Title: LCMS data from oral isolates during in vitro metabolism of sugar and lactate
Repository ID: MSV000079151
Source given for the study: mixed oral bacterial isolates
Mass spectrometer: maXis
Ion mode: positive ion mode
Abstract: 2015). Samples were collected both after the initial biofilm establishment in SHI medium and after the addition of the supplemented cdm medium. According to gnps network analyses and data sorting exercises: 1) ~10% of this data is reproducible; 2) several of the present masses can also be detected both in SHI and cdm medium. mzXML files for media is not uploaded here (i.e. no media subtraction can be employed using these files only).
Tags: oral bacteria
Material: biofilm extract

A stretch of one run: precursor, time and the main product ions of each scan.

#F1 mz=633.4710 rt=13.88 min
137.1342	33
150.1259	47
330.2286	28
499.2751	34
513.4241	27
630.4577	35
630.5760	41
631.4573	100
631.5281	67
633.4646	70

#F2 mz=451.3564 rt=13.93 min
109.1019	30
121.1018	34
200.8702	26
228.2301	26
238.2494	27
448.3696	38
448.8678	25
449.2811	24
449.3303	53
451.3520	100

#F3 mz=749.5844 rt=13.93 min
150.1266	32
172.1153	19
605.5391	27
616.5656	24
703.5923	21
745.5341	20
746.6011	24
746.6570	28
747.5562	37
749.5814	100

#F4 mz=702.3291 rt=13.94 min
150.1272	60
151.1347	23
210.0903	23
212.1030	25
310.1266	24
342.0990	76
343.1060	25
699.4504	23
699.5458	19
702.3245	100

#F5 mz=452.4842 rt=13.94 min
121.1039	8
228.2301	14
256.2618	19
271.2122	10
284.9542	9
299.9932	9
314.9985	9
449.3232	11
450.3510	11
452.4820	100

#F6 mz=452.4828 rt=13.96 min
145.1415	6
210.1245	6
228.2314	20
256.2578	11
283.2366	5
339.9886	6
449.3417	6
450.3423	5
450.3740	7
452.4818	100

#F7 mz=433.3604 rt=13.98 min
145.0073	13
158.9631	16
172.1149	11
185.0953	12
199.0971	11
217.1049	11
227.9434	12
229.0957	15
431.3538	18
433.3625	100

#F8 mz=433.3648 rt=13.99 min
158.9644	20
167.9925	36
230.0877	14
294.9404	16
322.9635	13
328.9748	13
373.3400	14
375.3500	13
431.3273	25
433.3608	100

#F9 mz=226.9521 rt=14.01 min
114.1329	90
128.9650	67
142.1550	100
143.9593	43
155.0761	55
158.9675	82
167.1411	85
170.1183	64
211.1206	60
212.0238	60

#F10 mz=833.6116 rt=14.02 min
146.9819	39
150.1266	100
172.1134	36
184.0717	92
217.1050	58
652.6006	64
654.6073	51
794.4611	50
831.6275	54
833.6060	88

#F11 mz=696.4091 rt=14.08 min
150.1282	35
172.1102	8
422.2780	19
441.2411	11
459.3215	100
460.3267	29
461.3372	18
692.5992	9
694.5535	9
696.4134	19

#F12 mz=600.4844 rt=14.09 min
150.1269	33
359.2102	17
560.3938	47
561.4283	19
597.4619	30
597.6079	18
598.4653	37
598.5187	21
598.6209	17
600.4802	100
